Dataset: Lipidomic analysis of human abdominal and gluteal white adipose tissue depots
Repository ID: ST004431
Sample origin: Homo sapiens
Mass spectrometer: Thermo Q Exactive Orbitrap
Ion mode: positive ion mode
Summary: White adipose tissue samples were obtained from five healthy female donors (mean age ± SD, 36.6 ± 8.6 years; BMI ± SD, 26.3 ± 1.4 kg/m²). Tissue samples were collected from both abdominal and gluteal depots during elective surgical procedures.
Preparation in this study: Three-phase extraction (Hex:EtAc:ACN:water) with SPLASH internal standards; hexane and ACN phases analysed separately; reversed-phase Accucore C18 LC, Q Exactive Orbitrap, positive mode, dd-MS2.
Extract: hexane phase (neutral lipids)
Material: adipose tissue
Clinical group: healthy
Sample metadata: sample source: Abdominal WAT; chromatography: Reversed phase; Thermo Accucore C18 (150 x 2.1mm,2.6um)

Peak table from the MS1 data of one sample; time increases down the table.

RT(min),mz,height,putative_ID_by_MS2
21.95,575.504,2.8e6,C37H68O5 [M+H-H2O]+
21.99,832.776,7.5e6,C53H102NO5+
21.99,579.536,2.3e6,
22.04,551.504,1.7e7,C35H67O4+
22.04,824.853,5.8e6,
22.04,523.473,2.8e6,C33H63O4+
22.04,825.840,2.6e6,
22.08,824.771,9.2e8,
22.08,862.785,5.1e7,TG 51:2; C54H100O6 [M+NH4]+
22.08,829.726,2.3e7,
22.08,834.792,2.2e7,C53H100O5 [M+NH4]+
22.08,780.744,2.3e6,C49H98NO5+
22.12,954.848,3.7e7,TG 58:5; C61H108O6 [M+NH4]+
22.12,942.848,4.2e6,TG 57:4; C60H108O6 [M+NH4]+
22.12,890.909,3.4e6,
22.12,914.816,3.0e6,TG 55:4; C58H104O6 [M+NH4]+
22.12,591.536,2.7e6,C38H71O4+
22.17,890.817,6.2e8,TG 53:2; C56H104O6 [M+NH4]+
22.17,860.807,2.3e7,C55H102O5 [M+NH4]+
22.17,895.772,1.8e7,
22.17,910.822,3.0e6,
22.17,911.747,1.7e6,C56H104KO6+
22.21,838.787,1.4e8,TG 49:0; C52H100O6 [M+NH4]+
22.21,916.833,8.6e7,TG 55:3; C58H106O6 [M+NH4]+
22.21,808.777,4.3e7,C51H98O5 [M+NH4]+
22.21,843.742,5.4e6,
22.21,875.789,4.1e6,
22.21,980.863,3.9e6,TG 60:6; C63H110O6 [M+NH4]+
22.21,846.792,2.9e6,C54H104NO5+
22.21,822.755,2.9e6,TG 48:1; C51H96O6 [M+NH4]+
22.21,563.540,2.9e6,
22.21,921.788,2.8e6,
22.21,791.750,2.2e6,
22.21,509.494,1.7e6,
22.26,952.832,4.2e6,C61H106O6 [M+NH4]+
22.26,849.775,2.8e6,
22.26,813.732,2.5e6,
22.26,535.509,1.6e6,
22.30,836.769,1.7e7,
22.30,864.890,3.1e6,
22.30,565.520,2.1e6,
22.34,864.803,4.9e8,TG 51:1; C54H102O6 [M+NH4]+
22.34,869.757,1.6e7,C54H102O6 [M+Na]+
22.39,930.849,1.0e9,
22.39,935.803,3.4e7,
22.39,951.777,3.5e6,
22.39,1003.794,2.5e6,
22.39,820.777,1.7e6,
22.43,956.864,5.3e7,TG 58:4; C61H110O6 [M+NH4]+
22.43,782.760,1.3e7,C49H96O5 [M+NH4]+
22.43,982.878,4.1e6,TG 60:5; C63H112O6 [M+NH4]+
22.43,631.567,2.7e6,C41H75O4+
22.43,961.822,2.3e6,
22.43,537.525,2.2e6,
22.43,822.792,1.9e6,
22.47,886.824,5.5e6,C57H108NO5+
22.47,912.837,4.5e6,
22.52,977.779,3.7e6,
22.52,848.807,2.5e6,
22.56,909.787,5.2e7,
22.56,925.761,4.3e6,C57H106KO6+
22.60,904.760,1.1e7,
22.65,904.834,2.7e9,TG 54:2; C57H106O6 [M+NH4]+
22.65,605.551,1.3e7,C39H73O4+
22.65,603.536,8.1e6,C39H71O4+
22.74,860.809,1.6e7,
22.74,822.793,1.9e6,
22.78,887.829,3.1e6,
22.78,938.853,2.3e6,C61H112NO5+
22.82,879.656,1.6e6,
22.87,878.819,2.2e9,TG 52:1; C55H104O6 [M+NH4]+
22.87,577.520,1.0e7,C37H69O4+
22.91,883.773,4.1e7,C55H104O6 [M+Na]+
22.91,878.749,9.6e6,
22.91,878.679,2.3e6,
22.96,834.792,1.4e7,C53H100O5 [M+NH4]+
22.96,951.757,3.3e6,
22.96,899.745,3.1e6,C55H104KO6+
23.00,916.831,6.1e6,TG 55:3; C58H106O6 [M+NH4]+
23.00,912.837,4.3e6,
23.00,970.882,1.7e6,TG 59:4; C62H112O6 [M+NH4]+
23.09,862.823,6.0e7,
23.09,867.779,3.3e6,
23.09,982.879,2.6e6,TG 60:5; C63H112O6 [M+NH4]+
23.09,848.809,2.1e6,
23.09,845.799,1.6e6,
23.13,852.803,7.8e8,
23.13,857.758,3.1e7,
23.13,890.816,2.4e7,TG 53:2; C56H104O6 [M+NH4]+
23.13,579.536,8.3e6,C37H71O4+
23.13,551.504,7.1e6,C35H67O4+
23.13,925.743,2.8e6,
23.13,361.222,1.7e6,Tributyl citrate; C18H32O7 [M+H]+
23.17,918.849,1.4e8,TG 55:2; C58H108O6 [M+NH4]+
23.17,888.838,1.7e7,C57H110NO5+
23.17,808.776,5.7e6,
23.17,923.804,5.6e6,
23.17,852.735,3.1e6,
23.17,873.731,2.7e6,
23.22,874.824,1.7e6,
23.22,591.572,1.7e6,
23.26,866.818,8.4e7,
23.26,944.864,1.3e7,TG 57:3; C60H110O6 [M+NH4]+
23.26,563.541,6.9e6,
23.26,537.525,6.2e6,
23.26,871.773,5.0e6,
23.26,819.781,4.0e6,
23.31,958.880,1.4e8,TG 58:3; C61H112O6 [M+NH4]+
23.31,836.808,1.1e8,C53H102O5 [M+NH4]+
23.31,841.763,1.0e7,
23.31,963.835,7.1e6,
23.35,892.834,2.6e8,TG 53:1; C56H106O6 [M+NH4]+
23.35,984.896,2.5e7,TG 60:4; C63H114O6 [M+NH4]+
23.39,864.801,2.2e7,
23.39,897.789,1.9e7,C56H106O6 [M+Na]+
23.39,913.763,1.7e6,
23.44,850.824,4.2e6,
23.48,940.869,2.2e6,
23.48,565.556,1.7e6,
23.52,810.792,3.2e7,
23.52,815.747,3.6e6,
23.52,793.764,2.0e6,C51H100O5 [M+H]+
23.52,538.528,2.0e6,
23.57,876.839,2.6e6,
23.61,932.866,8.7e8,TG 56:2; C59H110O6 [M+NH4]+
23.61,937.819,5.0e7,
23.61,953.793,4.7e6,
23.61,1005.808,4.2e6,
23.66,869.830,2.3e6,
23.66,633.582,2.2e6,C41H77O4+
23.66,962.896,2.2e6,
23.66,603.535,1.9e6,C39H72O5 [M+H-H2O]+
23.66,933.946,1.7e6,
23.70,888.839,1.5e7,
23.70,972.894,1.1e7,TG 59:3; C62H114O6 [M+NH4]+
23.70,916.871,2.9e6,
23.70,914.855,2.7e6,C59H112NO5+
23.70,824.807,1.8e6,
23.83,906.970,2.8e6,
23.88,906.850,1.2e9,TG 54:1; C57H108O6 [M+NH4]+
23.88,911.804,5.6e7,
23.88,605.551,7.9e6,C39H73O4+
23.88,979.791,4.9e6,
23.88,927.777,3.9e6,C57H108KO6+
23.88,607.567,2.6e6,
23.88,577.520,1.7e6,C37H69O4+
23.97,862.824,1.1e7,
24.05,890.855,5.0e7,C57H112NO5+
24.05,895.810,5.7e6,
24.05,591.572,3.1e6,
24.05,824.808,2.3e6,
24.10,946.880,3.2e7,TG 57:2; C60H112O6 [M+NH4]+
24.10,951.835,2.7e6,
24.14,880.835,4.5e8,TG 52:0; C55H106O6 [M+NH4]+
24.14,986.912,5.0e7,TG 60:3; C63H116O6 [M+NH4]+
24.14,885.789,3.5e7,C55H106O6 [M+Na]+
24.14,918.847,6.1e6,TG 55:2; C58H108O6 [M+NH4]+
24.14,579.536,4.2e6,C37H71O4+
24.14,901.762,3.0e6,
24.14,953.776,2.4e6,
24.19,1012.927,3.4e6,TG 62:4; C65H118O6 [M+NH4]+
24.23,836.808,3.0e6,
24.27,864.840,7.1e7,
24.27,894.849,3.1e7,TG 53:0; C56H108O6 [M+NH4]+
24.27,900.805,3.6e6,
24.27,565.556,3.6e6,
24.27,899.804,3.4e6,
24.27,847.813,2.3e6,
24.32,920.865,6.5e7,TG 55:1; C58H110O6 [M+NH4]+
24.32,869.795,1.3e7,
24.36,925.820,8.4e6,
24.41,892.833,1.2e7,TG 53:1; C56H106O6 [M+NH4]+
24.41,897.787,2.0e6,
24.45,878.855,1.6e6,
24.54,960.896,2.6e8,TG 58:2; C61H114O6 [M+NH4]+
24.54,965.850,3.4e7,
24.54,981.823,4.2e6,
24.58,986.910,5.6e7,TG 60:3; C63H116O6 [M+NH4]+
24.58,838.823,2.4e7,C53H108NO5+
24.58,843.778,5.8e6,
24.58,1000.925,4.3e6,TG 61:3; C64H118O6 [M+NH4]+
24.63,991.865,7.6e6,C63H116NaO6+
24.63,944.902,3.4e6,
24.80,934.882,2.9e8,
24.80,939.835,3.9e7,
24.80,955.809,4.4e6,
24.89,890.855,3.1e6,C57H112NO5+
24.98,974.912,2.1e7,TG 59:2; C62H116O6 [M+NH4]+
24.98,918.887,6.4e6,
24.98,979.867,5.0e6,
24.98,923.841,2.3e6,
25.17,908.866,1.2e8,TG 54:0; C57H110O6 [M+NH4]+
25.17,913.820,2.6e7,C57H110NaO6+
25.17,929.794,3.0e6,C57H110KO6+
25.21,948.896,2.0e7,TG 57:1; C60H114O6 [M+NH4]+
25.21,953.851,4.7e6,
25.21,922.880,4.5e6,TG 55:0; C58H112O6 [M+NH4]+
25.26,892.871,1.0e7,
25.26,897.826,3.6e6,
25.39,988.927,1.3e8,TG 60:2; C63H118O6 [M+NH4]+
25.39,993.880,2.7e7,
25.39,1009.854,3.3e6,
25.44,1014.941,8.5e6,TG 62:3; C65H120O6 [M+NH4]+
25.44,1019.896,1.9e6,C65H120NaO6+
25.48,972.932,2.5e6,
25.53,871.809,1.8e6,
25.57,866.854,3.5e6,
25.66,962.913,9.2e7,TG 58:1; C61H116O6 [M+NH4]+
25.66,967.867,2.3e7,C61H116NaO6+
25.66,983.841,2.7e6,
25.79,1002.944,7.2e6,TG 61:2; C64H120O6 [M+NH4]+
25.79,1007.899,2.1e6,
25.84,946.918,3.2e6,
26.02,936.897,1.3e7,
26.02,976.929,6.3e6,TG 59:1; C62H118O6 [M+NH4]+
26.02,941.853,4.3e6,
26.02,981.884,2.1e6,
26.06,920.903,2.9e6,
26.06,925.857,1.7e6,
26.16,1016.960,1.6e7,TG 62:2; C65H122O6 [M+NH4]+
26.16,1021.915,5.5e6,
26.43,990.944,2.5e7,TG 60:1; C63H120O6 [M+NH4]+
26.43,995.899,8.7e6,C63H120NaO6+
26.75,964.928,3.3e6,TG 58:0; C61H118O6 [M+NH4]+
26.80,1004.960,1.7e6,TG 61:1; C64H122O6 [M+NH4]+
26.84,1044.991,2.6e6,
27.07,1018.976,5.3e6,TG 62:1; C65H124O6 [M+NH4]+
27.16,391.285,8.9e6,
27.16,881.758,1.9e6,
27.56,279.160,1.7e6,C16H23O4+
31.47,414.270,2.1e6,
32.14,413.267,8.1e6,
32.53,301.141,2.1e6,
32.53,335.126,1.8e6,
32.53,420.886,1.8e6,
32.58,304.300,1.7e6,C21H38N [M]+
32.62,430.914,2.3e7,
32.62,362.926,1.6e7,
32.62,498.902,1.6e7,
32.62,566.889,1.3e7,
32.62,634.876,1.1e7,
32.62,702.864,9.1e6,
32.62,770.851,7.4e6,
32.62,838.839,6.0e6,
32.62,906.826,4.3e6,
32.62,294.939,3.2e6,
32.62,974.814,3.2e6,
32.62,1042.801,2.3e6,
